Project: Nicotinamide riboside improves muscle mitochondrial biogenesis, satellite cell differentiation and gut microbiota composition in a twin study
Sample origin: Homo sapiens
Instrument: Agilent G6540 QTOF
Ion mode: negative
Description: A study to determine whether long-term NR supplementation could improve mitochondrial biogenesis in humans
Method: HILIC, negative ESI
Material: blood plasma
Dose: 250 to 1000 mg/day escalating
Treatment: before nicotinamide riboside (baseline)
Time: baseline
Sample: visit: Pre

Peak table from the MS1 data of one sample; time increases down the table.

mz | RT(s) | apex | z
583.002 | 314 | 9.6e2 | -
342.994 | 314 | 9.3e2 | -
615.001 | 314 | 9.0e2 | -
543.002 | 314 | 9.0e2 | -
630.995 | 314 | 8.2e2 | -
356.997 | 315 | 1.2e3 | -
458.995 | 315 | 1.1e3 | -
438.995 | 315 | 1.0e3 | -
480.996 | 315 | 9.7e2 | -
209.004 | 315 | 9.5e2 | -
575.001 | 315 | 9.4e2 | -
977.012 | 315 | 8.5e2 | -
306.998 | 315 | 1.2e3 | -
576.997 | 315 | 1.1e3 | -
449.002 | 315 | 1.1e3 | -
549.002 | 315 | 1.0e3 | -
542.992 | 315 | 9.1e2 | -
727.002 | 315 | 9.0e2 | -
518.997 | 315 | 9.0e2 | -
250.991 | 315 | 8.5e2 | -
368.110 | 316 | 1.3e3 | -
394.987 | 316 | 1.2e3 | -
341.004 | 316 | 1.1e3 | -
224.996 | 316 | 1.0e3 | -
284.998 | 316 | 1.0e3 | -
523.002 | 316 | 1.0e3 | -
456.993 | 316 | 1.0e3 | -
398.994 | 316 | 9.6e2 | -
286.988 | 316 | 9.4e2 | -
304.991 | 316 | 9.2e2 | -
332.997 | 316 | 9.1e2 | -
628.994 | 316 | 8.7e2 | -
418.994 | 316 | 1.2e3 | -
488.996 | 316 | 1.1e3 | -
259.002 | 316 | 1.1e3 | -
455.001 | 316 | 1.0e3 | -
400.995 | 316 | 1.0e3 | -
354.993 | 316 | 1.0e3 | -
212.995 | 316 | 9.0e2 | -
242.989 | 316 | 9.0e2 | -
476.995 | 316 | 8.9e2 | -
594.991 | 316 | 8.8e2 | -
420.997 | 317 | 1.2e3 | -
316.990 | 317 | 9.8e2 | -
380.995 | 317 | 9.6e2 | -
339.004 | 317 | 9.3e2 | -
555.000 | 317 | 9.0e2 | -
334.995 | 317 | 8.3e2 | -
683.001 | 317 | 8.2e2 | -
623.001 | 318 | 8.3e2 | -
412.997 | 318 | 8.2e2 | -
671.003 | 318 | 8.2e2 | -
314.996 | 318 | 1.2e3 | -
180.988 | 318 | 1.2e3 | -
336.991 | 318 | 1.1e3 | -
286.994 | 318 | 1.1e3 | -
472.998 | 318 | 1.0e3 | -
496.990 | 318 | 1.0e3 | -
392.993 | 318 | 9.9e2 | -
570.999 | 318 | 9.6e2 | -
333.000 | 318 | 9.2e2 | -
410.991 | 318 | 8.9e2 | -
568.992 | 318 | 8.7e2 | -
240.992 | 318 | 8.7e2 | -
107.035 | 318 | 8.6e2 | -
230.988 | 319 | 1.3e3 | -
585.002 | 319 | 1.0e3 | -
550.997 | 319 | 1.0e3 | -
192.990 | 319 | 9.7e2 | -
681.002 | 319 | 8.9e2 | -
601.007 | 319 | 8.8e2 | -
644.985 | 319 | 8.5e2 | -
609.000 | 319 | 8.2e2 | -
604.994 | 320 | 1.0e3 | -
394.980 | 320 | 1.0e3 | -
484.994 | 320 | 8.8e2 | -
711.005 | 320 | 8.8e2 | -
611.003 | 320 | 8.6e2 | -
701.000 | 320 | 8.5e2 | -
502.997 | 320 | 8.5e2 | -
101.024 | 320 | 1.2e3 | -
343.047 | 320 | 1.0e3 | -
580.996 | 320 | 1.0e3 | -
262.993 | 320 | 1.0e3 | -
486.999 | 320 | 9.5e2 | -
366.997 | 320 | 9.1e2 | -
341.000 | 321 | 1.3e3 | -
508.992 | 321 | 1.0e3 | -
517.001 | 321 | 9.8e2 | -
212.985 | 321 | 9.2e2 | -
625.002 | 321 | 8.7e2 | -
320.996 | 321 | 8.3e2 | -
533.001 | 321 | 8.3e2 | -
300.994 | 321 | 1.2e3 | -
218.988 | 321 | 1.1e3 | -
373.002 | 321 | 1.1e3 | -
450.993 | 321 | 1.1e3 | -
564.998 | 321 | 1.1e3 | -
204.991 | 321 | 1.0e3 | -
715.000 | 321 | 9.0e2 | -
487.008 | 321 | 8.3e2 | -
401.001 | 322 | 1.2e3 | -
94.995 | 322 | 1.1e3 | -
530.992 | 322 | 9.8e2 | -
614.999 | 322 | 8.8e2 | -
360.996 | 322 | 8.6e2 | -
612.999 | 322 | 8.4e2 | -
149.045 | 322 | 8.3e2 | -
168.989 | 323 | 1.0e3 | -
426.987 | 323 | 1.0e3 | -
569.007 | 323 | 1.0e3 | -
570.992 | 323 | 9.6e2 | -
735.000 | 323 | 8.4e2 | -
352.998 | 323 | 1.0e3 | -
544.983 | 323 | 9.9e2 | -
605.001 | 323 | 8.5e2 | -
739.003 | 323 | 8.3e2 | -
376.989 | 324 | 1.3e3 | -
537.003 | 324 | 1.1e3 | -
551.001 | 324 | 9.1e2 | -
368.995 | 324 | 8.8e2 | -
514.995 | 324 | 8.3e2 | -
637.000 | 324 | 8.3e2 | -
374.990 | 324 | 1.1e3 | -
388.997 | 324 | 1.0e3 | -
617.000 | 324 | 1.0e3 | -
634.994 | 324 | 9.3e2 | -
342.991 | 324 | 9.0e2 | -
558.996 | 324 | 8.9e2 | -
622.997 | 324 | 8.8e2 | -
435.001 | 324 | 8.6e2 | -
494.984 | 324 | 8.6e2 | -
212.994 | 324 | 8.3e2 | -
440.996 | 325 | 1.3e3 | -
376.995 | 325 | 9.8e2 | -
620.996 | 325 | 9.2e2 | -
761.006 | 325 | 8.2e2 | -
61.989 | 326 | 1.3e3 | -
400.995 | 326 | 1.0e3 | -
302.989 | 326 | 9.9e2 | -
304.991 | 326 | 9.7e2 | -
222.984 | 326 | 9.7e2 | -
402.993 | 326 | 9.7e2 | -
396.998 | 326 | 8.5e2 | -
430.993 | 326 | 1.1e3 | -
597.005 | 326 | 9.6e2 | -
534.997 | 326 | 9.1e2 | -
176.997 | 326 | 8.8e2 | -
288.999 | 326 | 8.7e2 | -
662.998 | 326 | 8.5e2 | -
717.003 | 326 | 8.2e2 | -
354.995 | 327 | 1.1e3 | -
373.007 | 327 | 1.1e3 | -
252.990 | 327 | 9.3e2 | -
793.004 | 327 | 8.8e2 | -
788.998 | 327 | 8.6e2 | -
254.989 | 327 | 8.4e2 | -
773.005 | 327 | 8.3e2 | -
350.994 | 327 | 1.3e3 | -
344.986 | 327 | 1.3e3 | -
458.993 | 327 | 1.2e3 | -
408.998 | 327 | 1.2e3 | -
291.001 | 327 | 8.4e2 | -
118.993 | 328 | 9.3e2 | -
180.973 | 328 | 9.1e2 | -
250.995 | 328 | 9.0e2 | -
432.994 | 328 | 8.8e2 | -
775.003 | 328 | 8.4e2 | -
314.990 | 329 | 8.7e2 | -
539.002 | 329 | 8.3e2 | -
259.982 | 330 | 1.1e3 | -
837.001 | 330 | 8.3e2 | -
815.017 | 331 | 9.5e2 | -
544.993 | 331 | 9.4e2 | -
418.002 | 331 | 9.3e2 | -
651.006 | 331 | 9.2e2 | -
536.995 | 331 | 8.8e2 | -
382.997 | 331 | 9.4e2 | -
518.995 | 331 | 9.0e2 | -
406.991 | 331 | 8.9e2 | -
632.995 | 331 | 8.4e2 | -
191.995 | 332 | 1.0e3 | -
572.994 | 332 | 8.8e2 | -
374.994 | 332 | 1.1e3 | -
268.987 | 332 | 1.1e3 | -
718.994 | 332 | 9.8e2 | -
334.996 | 333 | 8.7e2 | -
430.998 | 334 | 8.5e2 | -
554.990 | 334 | 8.8e2 | -
415.000 | 335 | 8.7e2 | -
520.910 | 338 | 1.2e3 | -
476.992 | 338 | 8.5e2 | -
694.996 | 339 | 8.2e2 | -
314.990 | 340 | 9.8e2 | -
242.989 | 340 | 8.7e2 | -
180.988 | 340 | 8.6e2 | -
515.000 | 340 | 9.2e2 | -
458.990 | 340 | 8.9e2 | -
354.996 | 340 | 8.2e2 | -
426.995 | 341 | 9.6e2 | -
